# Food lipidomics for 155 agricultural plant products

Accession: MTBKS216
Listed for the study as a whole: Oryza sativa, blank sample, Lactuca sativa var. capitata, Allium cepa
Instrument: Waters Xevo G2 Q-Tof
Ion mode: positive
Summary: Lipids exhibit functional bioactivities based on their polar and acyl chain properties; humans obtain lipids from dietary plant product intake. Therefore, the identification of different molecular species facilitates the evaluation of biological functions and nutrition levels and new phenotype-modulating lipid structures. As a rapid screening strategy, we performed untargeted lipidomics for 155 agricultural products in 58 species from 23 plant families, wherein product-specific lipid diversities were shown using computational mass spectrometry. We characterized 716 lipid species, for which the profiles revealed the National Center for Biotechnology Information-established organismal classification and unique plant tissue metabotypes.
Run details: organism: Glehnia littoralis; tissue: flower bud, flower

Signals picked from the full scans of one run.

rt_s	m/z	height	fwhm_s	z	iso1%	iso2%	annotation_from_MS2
403	972.808	4.1e3	8	1	38	17
403	716.663	4.0e3	6	1	52	19
404	1465.986	2.1e3	7	-	-	-
405	956.821	2.9e3	8	-	-	-
405	1465.000	2.0e3	5	-	-	-
406	879.740	3.4e3	6	1	55	-
407	914.776	1.5e4	12	1	67	-
407	913.767	2.2e3	7	-	-	-
407	889.687	2.2e3	4	1	52	-
407	708.647	2.4e3	4	1	53	-
408	886.743	5.2e3	6	1	50	-
408	899.767	2.0e3	7	1	72	33
409	888.754	9.9e3	7	-	-	-
413	921.746	3.2e3	5	1	53	-
413	915.764	2.9e3	7	-	-	-
414	916.792	5.6e4	8	1	64	-	C57H106NO7+
414	959.844	2.8e3	7	-	-	-
415	958.828	7.5e3	8	-	-	-
415	957.817	7.0e3	10	-	-	-
415	906.772	5.5e3	11	1	65	-
415	899.756	3.3e3	9	-	-	-
416	1200.853	3.3e3	7	1	74	41
417	912.761	8.8e3	8	1	69	-
419	1467.000	2.7e4	9	1	90	42
419	890.773	1.2e4	7	1	62	-
419	886.744	1.0e4	7	1	50	-
419	1449.975	6.7e3	9	1	91	44
419	1471.959	2.3e3	12	1	94	-
421	973.813	4.4e3	11	-	-	-
422	932.786	4.2e4	14	1	61	-
422	974.826	4.4e3	12	1	50	20
422	937.737	2.1e3	13	-	-	-
422	723.665	1.9e3	8	-	-	-
424	890.723	5.1e4	6	1	64	-
424	864.757	2.8e3	9	1	56	-
426	956.814	3.1e3	8	-	-	-
428	892.784	1.2e4	11	1	47	15
428	881.753	5.3e3	9	1	77	-
429	768.662	4.5e3	7	1	67	-
430	934.799	1.0e4	20	-	-	-
433	862.745	8.6e3	5	1	59	25
433	1469.026	2.6e3	6	-	-	-
434	946.834	1.9e3	12	1	95	-
436	918.808	6.7e4	11	1	67	24	C57H108NO7+
436	960.844	8.3e3	8	1	41	-
436	959.835	7.1e3	14	-	-	-
436	883.768	3.5e3	12	1	60	19
436	901.782	3.5e3	14	1	60	-
436	923.766	3.3e3	11	1	65	-
436	601.518	2.7e3	18	-	-	-
438	914.778	2.6e4	10	1	62	-	C57H104NO7+
438	955.804	3.2e3	10	-	-	-
438	929.791	2.3e3	10	-	-	-
440	892.737	1.1e5	7	1	62	21	C57H98NO6+
440	888.763	2.4e4	9	1	58	-
440	866.722	1.1e4	8	1	48	-
440	897.689	2.6e3	8	-	-	-
445	816.704	1.5e4	7	1	59	-
445	957.820	4.8e3	11	-	-	-
447	934.801	2.7e4	8	1	57	21	C57H108NO8+
447	933.765	7.8e3	12	-	-	-
447	906.759	2.0e3	11	-	-	-
448	1008.822	2.1e3	15	1	71	-
451	864.764	7.4e3	9	1	59	-
451	854.721	5.2e3	5	-	-	-
451	921.823	3.1e3	12	1	35	-
452	880.737	5.3e3	8	1	73	-
454	842.724	4.7e3	8	1	55	-
454	873.688	2.0e3	6	-	-	-
455	868.736	4.1e4	9	1	62	-	C55H98NO6+
455	910.778	3.6e3	8	1	47	-
455	909.766	3.6e3	24	-	-	-
458	700.625	2.5e3	5	-	-	-
459	916.794	5.8e4	16	1	64	-	C57H106NO7+
459	890.778	5.6e4	10	1	62	23	C55H104NO7+
459	958.830	6.4e3	10	1	37	-
459	957.820	5.9e3	8	-	-	-
459	931.809	5.9e3	12	1	87	39
459	792.702	2.5e3	9	-	-	-
463	894.751	3.4e5	8	1	63	22	C57H100NO6+
463	935.778	2.1e4	8	1	93	-
463	536.437	8.4e3	12	1	43	-
463	899.702	5.1e3	17	-	-	-
463	1010.834	4.3e3	12	1	72	-
463	964.796	3.5e3	8	-	-	-
463	908.764	3.5e3	17	-	-	-
463	950.784	2.1e3	7	-	-	-
463	1025.852	2.1e3	6	-	-	-
463	915.679	2.0e3	11	-	-	-
465	856.736	2.2e4	6	1	66	-	C54H98NO6+
465	818.720	1.7e4	10	1	55	18	C51H96NO6+
465	930.804	4.6e3	16	-	-	-
465	859.743	2.2e3	8	-	-	-
467	882.739	3.8e4	12	1	46	-
467	921.744	1.1e4	6	1	85	-
467	923.772	5.1e3	16	1	55	-
469	880.714	6.1e4	8	1	67	-
469	844.736	3.7e4	8	1	56	-	TG 50:4, C53H94O6 [M+NH4]+
469	960.846	2.3e3	18	1	39	-
469	847.750	2.1e3	10	-	-	-
471	766.646	8.2e4	8	1	58	-
471	855.515	7.7e3	8	-	-	-
471	942.812	2.8e3	6	1	52	-
473	912.787	1.2e4	10	1	47	13
473	986.840	2.9e3	12	-	-	-
473	876.715	2.1e3	8	-	-	-
473	891.687	1.9e3	12	-	-	-
475	870.753	2.0e5	16	1	61	21	TG 52:5, C55H96O6 [M+NH4]+
475	892.799	4.6e3	10	1	78	-
477	897.921	8.7e3	6	-	-	-
477	987.646	5.6e3	8	-	-	-
479	896.771	1.9e6	8	1	60	18	TG 54:6, C57H98O6 [M+NH4]+
479	937.798	5.9e4	10	1	80	-	C59H105N2O6+
479	897.116	2.5e4	6	-	-	-
479	919.814	1.1e4	27	-	-	-
479	924.803	9.8e3	14	-	-	-
479	1012.857	7.3e3	10	1	86	-
479	966.813	5.5e3	10	1	69	-
479	985.642	5.0e3	8	-	-	-
479	1026.871	4.7e3	12	-	-	-
479	944.825	3.8e3	10	1	60	39
479	879.743	2.7e3	12	1	84	-
481	858.756	5.5e4	6	1	57	19	TG 51:4, C54H96O6 [M+NH4]+
481	901.734	6.3e3	18	-	-	-
481	896.639	5.6e3	10	-	-	-
481	832.744	3.2e3	10	-	-	-
485	922.790	1.5e4	7	1	69	-
485	820.742	1.3e4	11	1	59	18
485	926.804	3.9e3	13	1	47	-
487	846.754	5.9e4	10	1	60	19	TG 50:3, C53H96O6 [M+NH4]+
487	884.770	5.1e4	11	1	59	19	C56H102NO6+
487	910.786	9.6e3	18	-	-	-
487	702.618	8.8e3	9	-	-	-
492	872.770	1.8e6	8	1	58	18
492	913.798	5.7e4	8	1	79	-	C57H105N2O6+
492	988.853	7.8e3	8	1	64	27
492	1002.870	6.0e3	8	-	-	-
492	878.735	3.4e3	8	-	-	-
494	942.816	6.9e3	12	-	-	-
496	834.758	5.4e3	8	-	-	-
498	1028.887	5.4e3	13	1	78	-
500	898.786	3.4e6	11	1	67	20	C57H104NO6+
500	900.149	7.2e4	9	1	74	-
500	939.813	6.8e4	13	1	78	-	C59H107N2O6+
500	899.671	4.2e4	9	-	-	-
500	899.934	2.8e4	9	-	-	-
500	901.385	1.4e4	6	-	-	-
500	1014.873	9.5e3	13	1	70	-
500	987.658	6.2e3	11	1	64	96
500	599.505	2.2e3	13	1	49	-
502	924.802	1.8e4	13	1	67	-	C59H106NO6+
502	926.814	1.2e4	13	1	73	-
502	968.832	6.1e3	17	1	60	29
504	860.769	2.9e4	11	1	61	20	TG 51:3, C54H98O6 [M+NH4]+
504	690.617	1.2e4	9	-	-	-
506	886.786	1.1e5	10	1	65	20	TG 53:4, C56H100O6 [M+NH4]+
506	912.803	1.7e4	10	-	-	-	TG 55:5, C58H102O6 [M+NH4]+
506	822.753	2.6e3	11	1	51	-
509	848.770	2.3e5	8	1	59	21	C53H102NO6+
511	945.835	3.5e3	13	-	-	-
513	874.786	2.0e6	11	1	58	17
513	915.814	4.3e4	9	1	80	-	C57H107N2O6+
513	875.676	2.1e4	9	-	-	-
513	990.874	6.3e3	17	1	61	-
513	875.936	4.7e3	9	-	-	-
513	1004.889	4.6e3	11	1	66	-
513	963.663	3.0e3	9	-	-	-
515	990.865	6.5e3	15	1	60	-
517	901.907	2.2e4	17	2	153	-
520	883.775	4.6e3	12	1	46	20
521	900.801	4.2e6	12	1	74	24
521	901.161	1.2e5	10	1	88	67
521	902.917	7.6e4	10	-	-	-
521	901.683	6.2e4	12	-	-	-
521	902.678	5.8e4	8	-	-	-
521	901.946	5.1e4	14	-	-	-
521	904.147	4.6e4	8	-	-	-
521	903.402	3.9e4	8	2	92	-
521	904.387	2.6e4	8	-	-	-
521	903.659	2.4e4	8	-	-	-
521	901.433	2.3e4	6	-	-	-
521	901.369	1.6e4	8	-	-	-
521	904.637	1.5e4	8	-	-	-
521	1016.884	9.0e3	14	1	70	25
521	601.517	7.9e3	12	1	37	-
521	905.128	5.3e3	10	-	-	-
521	883.785	4.2e3	21	1	51	23
521	884.775	3.5e3	17	1	27	-
521	905.603	3.1e3	17	-	-	-
521	899.742	2.0e3	6	2	70	-
523	941.828	6.7e4	14	1	74	24
523	991.673	7.1e3	17	1	54	-
523	989.675	5.7e3	14	1	71	-
523	1030.901	5.3e3	17	1	74	25
523	900.385	1.9e3	14	-	-	-
527	926.816	3.4e4	10	1	60	-	C59H108NO6+
527	862.784	9.3e3	14	1	65	22
527	970.844	5.0e3	10	1	72	-
529	888.800	9.2e4	9	1	64	21	TG 53:3, C56H102O6 [M+NH4]+
529	956.853	2.3e3	17	-	-	-
532	850.783	1.2e5	9	1	61	18
532	914.815	2.8e4	11	1	59	-
532	881.749	3.3e3	9	-	-	-
534	992.885	5.1e3	15	1	71	-
534	1006.899	3.5e3	11	-	-	-
534	947.846	2.9e3	13	-	-	-
536	876.798	1.2e6	11	1	57	18	C55H106NO6+
536	917.825	3.5e4	13	1	77	24	C57H109N2O6+
536	692.633	6.9e3	13	1	58	11
536	877.049	2.2e3	11	-	-	-
542	903.702	3.9e4	14	-	-	-
542	902.635	1.5e4	16	3	136	-
542	902.552	6.3e3	13	2	98	-
545	902.814	3.4e6	16	1	67	20	C57H108NO6+
545	903.173	8.0e4	9	1	86	65
545	903.695	4.2e4	16	1	79	-
545	903.962	2.8e4	10	-	-	-
545	906.163	2.0e4	9	-	-	-
545	905.417	1.5e4	9	2	100	-
545	904.428	1.1e4	10	-	-	-
545	1032.916	5.9e3	16	-	-	-
545	991.685	5.6e3	18	1	59	-
545	903.470	4.2e3	15	-	-	-
545	903.376	3.7e3	15	-	-	-
545	906.656	3.4e3	9	-	-	-
547	943.841	6.4e4	16	1	76	-	C59H111N2O6+
547	903.919	2.1e4	15	-	-	-
547	603.532	1.4e4	14	1	35	11
547	905.676	9.7e3	14	-	-	-
547	1018.899	8.7e3	18	1	74	-
547	993.687	6.6e3	16	1	43	12
549	928.830	1.0e5	12	1	66	30	C59H110NO6+
549	972.857	5.7e3	16	1	66	31
549	901.795	3.4e3	21	-	-	-
549	1197.041	2.7e3	14	1	83	-
550	970.862	2.3e3	12	-	-	-
550	969.856	2.2e3	12	-	-	-
550	976.869	1.9e3	10	-	-	-
552	692.632	4.5e3	10	-	-	-
552	979.867	3.4e3	7	1	35	28
552	958.855	3.1e3	21	1	38	-
552	908.776	2.8e3	10	-	-	-
552	395.365	2.1e3	10	1	33	-
552	706.645	2.1e3	10	1	42	-
554	890.814	3.7e4	10	1	64	13	TG 53:2, C56H104O6 [M+NH4]+
554	992.843	7.7e3	10	1	74	26
554	852.799	2.6e3	10	-	-	-
556	423.396	1.9e4	9	1	37	-
556	720.662	1.6e4	13	1	55	22
556	677.619	3.0e3	9	-	-	-
559	694.647	4.1e4	11	1	53	12	C47H84NO2+
559	916.829	3.0e4	11	1	62	27	TG 55:3, C58H106O6 [M+NH4]+
559	954.846	8.8e3	14	1	71	-
559	1371.270	3.7e3	9	-	-	-
559	957.857	2.0e3	12	-	-	-
561	878.814	9.0e4	11	1	60	21	TG 52:1, C55H104O6 [M+NH4]+
561	397.382	3.2e4	11	1	28	3
563	942.849	6.4e3	10	-	-	-
563	909.787	5.4e3	13	1	61	28
565	904.639	2.6e3	13	-	-	-
567	904.829	6.3e5	11	1	59	20	C57H110NO6+
567	946.865	2.4e4	13	1	46	17
567	945.858	2.4e4	13	-	-	-	C59H113N2O6+
567	974.877	5.4e3	15	1	57	22
567	1020.912	5.0e3	13	1	78	-
567	1034.929	3.0e3	11	1	59	-
568	605.551	2.5e3	9	-	-	-
568	934.871	2.2e3	18	-	-	-
570	1199.047	3.1e3	12	1	51	-
570	960.869	2.5e3	14	-	-	-
572	930.845	3.1e5	10	1	62	23
572	971.869	1.5e4	10	1	96	-
574	935.800	4.2e3	9	-	-	-
574	902.809	4.0e3	22	-	-	-
574	1046.923	3.0e3	11	1	72	-
574	930.737	2.6e3	11	-	-	-
574	931.714	1.9e3	13	-	-	-
577	956.863	3.7e4	8	1	70	30	C61H114NO6+
577	998.899	3.3e3	9	1	41	93
578	997.889	3.0e3	9	-	-	-
582	918.846	6.2e3	9	1	56	-
582	1021.868	2.1e3	5	-	-	-
583	1020.866	2.1e3	4	-	-	-
583	880.829	2.2e3	4	1	66	-
585	1020.874	2.2e3	8	1	85	-
586	944.858	3.8e3	12	-	-	-
587	1024.916	2.1e3	5	-	-	-
587	982.877	8.5e3	6	1	73	28
590	906.845	2.7e4	9	1	62	23	TG 54:1, C57H108O6 [M+NH4]+
590	948.880	4.0e3	9	-	-	-
590	947.873	3.4e3	10	-	-	-
591	970.878	1.1e4	6	1	68	26	C62H116NO6+
592	1153.012	2.5e3	8	1	61	-
594	938.820	2.1e3	12	1	41	-
596	973.887	8.0e3	12	-	-	-
597	858.805	2.7e3	7	1	78	18
597	932.861	8.5e4	10	1	65	23	TG 56:2, C59H110O6 [M+NH4]+
597	974.898	8.8e3	10	1	60	-
597	937.816	3.2e3	10	-	-	-
597	1002.905	2.4e3	12	1	64	23
598	858.795	2.6e3	7	1	82	-
598	1048.944	2.4e3	9	-	-	-
598	1179.025	2.3e3	6	1	95	-
601	958.877	4.3e4	9	1	70	26	C61H116NO6+
601	1000.916	4.9e3	9	1	48	38
603	999.905	3.9e3	9	-	-	-
603	963.840	2.1e3	9	1	51	21
606	984.894	2.9e4	6	1	80	32	TG 60:4, C63H114O6 [M+NH4]+
606	1026.930	5.1e3	7	1	44	-
606	1025.922	4.0e3	7	-	-	-
606	1027.931	2.6e3	4	-	-	-
611	946.877	6.8e3	7	1	74	25
611	1129.007	1.9e3	4	-	-	-
614	1155.026	4.6e3	7	1	80	32
616	972.892	5.4e3	9	1	72	-
618	1010.911	2.1e3	4	-	-	-
620	934.876	1.0e4	7	1	61	20	C59H116NO6+
620	1181.041	4.5e3	9	1	95	35
620	926.867	3.2e3	5	1	66	21
620	998.909	5.4e3	6	1	61	33
621	900.805	2.7e3	2	1	55	87
626	960.893	3.7e4	9	1	72	23	TG 58:2, C61H114O6 [M+NH4]+
626	1001.923	4.2e3	10	-	-	-
627	1002.931	6.2e3	9	1	36	-
631	986.909	2.7e4	9	1	75	26	C63H120NO6+
631	1027.938	4.2e3	7	1	99	-
635	1012.925	1.2e4	6	1	64	26	C65H122NO6+
636	1054.958	2.1e3	3	1	50	-
639	1157.036	3.9e3	5	1	66	-
641	974.909	7.4e3	7	1	67	27
644	1184.064	3.2e3	8	-	-	-
644	979.857	2.2e3	3	-	-	-
644	1127.062	2.0e3	5	1	90	-
645	1183.054	3.8e3	7	-	-	-
645	1001.928	2.2e3	8	-	-	-
646	1000.926	2.9e3	8	-	-	-
646	978.862	2.2e3	5	1	94	-
650	962.910	7.2e3	7	1	60	-
650	391.286	2.0e3	10	-	-	-
655	1030.961	5.5e3	9	-	-	-
656	988.926	2.9e4	9	1	72	27	TG 60:2, C63H118O6 [M+NH4]+
658	1029.955	4.7e3	7	-	-	-
662	1014.941	9.3e3	9	1	73	33
662	1056.988	2.1e3	2	-	-	-
672	1003.945	2.2e3	9	-	-	-
674	1002.942	2.9e3	9	-	-	-
682	990.937	2.1e3	5	-	-	-
686	1017.949	3.4e3	2	-	-	-
692	1016.957	6.4e3	11	-	-	-
692	1017.962	4.6e3	10	-	-	-
700	391.284	2.1e3	48	-	-	-
736	391.284	2.3e3	5	-	-	-
810	144.982	2.0e3	23	1	10	52
